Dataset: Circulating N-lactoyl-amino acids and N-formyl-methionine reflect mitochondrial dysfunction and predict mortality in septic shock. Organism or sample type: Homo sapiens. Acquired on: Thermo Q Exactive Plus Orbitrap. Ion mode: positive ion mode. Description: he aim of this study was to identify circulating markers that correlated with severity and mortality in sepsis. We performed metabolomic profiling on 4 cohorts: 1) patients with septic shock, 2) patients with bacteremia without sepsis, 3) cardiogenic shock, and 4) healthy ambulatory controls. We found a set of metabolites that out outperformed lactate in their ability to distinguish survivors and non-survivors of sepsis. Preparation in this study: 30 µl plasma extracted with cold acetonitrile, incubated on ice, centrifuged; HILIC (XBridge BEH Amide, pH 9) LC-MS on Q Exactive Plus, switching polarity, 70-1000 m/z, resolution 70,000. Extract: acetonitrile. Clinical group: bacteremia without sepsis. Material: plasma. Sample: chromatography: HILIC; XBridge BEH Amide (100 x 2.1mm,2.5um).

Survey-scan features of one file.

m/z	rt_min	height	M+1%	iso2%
226.045	4.77	1.9e5	-	-
183.078	4.77	1.9e5	-	-
207.059	4.77	1.8e5	-	-
145.134	4.77	1.8e5	-	-
349.073	4.77	1.6e5	-	-
555.106	4.77	1.5e5	-	-
438.234	4.77	1.4e5	-	-
607.097	4.77	1.3e5	-	-
108.044	4.77	1.3e5	-	-
201.160	4.77	1.3e5	-	-
148.047	4.77	1.2e5	-	-
408.073	4.77	1.1e5	-	-
196.023	4.77	1.0e5	-	-
132.044	4.77	9.1e4	-	-
351.062	4.77	9.0e4	-	-
251.196	4.77	8.9e4	-	-
103.054	4.77	7.7e4	-	-
205.086	4.77	6.9e4	-	-
164.071	4.77	6.7e4	-	-
146.060	4.77	6.1e4	-	-
403.172	4.77	5.9e4	-	-
372.066	4.79	9.8e5	13	-
91.054	4.79	8.5e5	8	-
119.016	4.79	3.3e5	-	-
118.065	4.79	2.9e5	-	-
121.065	4.79	2.0e5	-	-
348.068	4.79	1.9e5	-	-
286.129	4.79	1.6e5	-	-
107.049	4.79	9.2e4	-	-
101.071	4.79	7.4e4	-	-
418.186	4.81	6.1e5	21	-
721.144	4.81	5.4e5	28	-
196.108	4.81	4.1e5	-	-
160.037	4.81	2.4e5	-	-
219.097	4.81	1.5e5	-	-
388.040	4.81	1.1e5	-	-
185.128	4.81	7.7e4	-	-
124.039	4.81	5.6e4	-	-
699.162	4.83	1.0e6	39	-
464.191	4.83	8.8e5	26	-
160.097	4.83	8.3e5	-	-
404.617	4.83	7.7e5	52	-
138.049	4.83	3.1e5	-	-
477.154	4.83	2.1e5	-	-
388.135	4.83	2.1e5	-	-
246.108	4.83	2.0e5	-	-
139.052	4.83	1.5e5	-	-
459.197	4.83	1.3e5	-	-
337.175	4.83	1.1e5	-	-
206.067	4.83	5.7e4	-	-
145.061	4.83	5.2e4	-	-
373.160	4.85	1.0e6	17	-
655.198	4.85	6.0e5	38	-
136.043	4.85	5.8e5	-	-
434.181	4.85	5.1e5	-	-
449.176	4.85	3.8e5	-	-
201.984	4.85	2.6e5	-	-
187.108	4.85	2.5e5	-	-
134.060	4.85	1.3e5	-	-
153.068	4.85	1.2e5	-	-
93.057	4.85	1.1e5	-	-
109.052	4.85	1.0e5	-	-
493.181	4.85	9.5e4	-	-
87.519	4.85	8.1e4	-	-
128.107	4.85	7.3e4	-	-
97.040	4.85	7.0e4	-	-
92.037	4.85	6.9e4	-	-
86.281	4.85	6.7e4	-	-
474.172	4.85	6.3e4	-	-
118.082	4.87	1.1e6	5	-
74.024	4.87	1.0e6	-	-
155.081	4.87	9.7e5	-	-
188.103	4.87	6.7e5	-	-
497.081	4.87	5.9e5	-	-
119.083	4.87	5.7e5	-	-
802.195	4.87	4.0e5	-	-
159.113	4.87	3.5e5	-	-
372.139	4.87	3.1e5	-	-
157.097	4.87	1.6e5	-	-
172.097	4.87	1.6e5	-	-
359.144	4.87	1.3e5	-	-
73.078	4.87	1.2e5	-	-
824.175	4.87	1.1e5	-	-
115.061	4.87	8.8e4	-	-
98.071	4.87	8.1e4	-	-
212.103	4.89	6.7e5	-	-
725.128	4.89	4.4e5	-	-
218.092	4.89	3.0e5	-	-
118.072	4.89	2.6e5	-	-
600.114	4.89	2.2e5	-	-
454.601	4.89	2.0e5	-	-
218.150	4.89	1.9e5	-	-
234.027	4.89	1.7e5	-	-
191.139	4.89	1.7e5	-	-
162.050	4.89	1.1e5	-	-
194.102	4.89	9.2e4	-	-
134.081	4.89	7.6e4	-	-
123.084	4.89	7.3e4	-	-
170.092	4.89	6.8e4	-	-
140.071	4.89	5.7e4	-	-
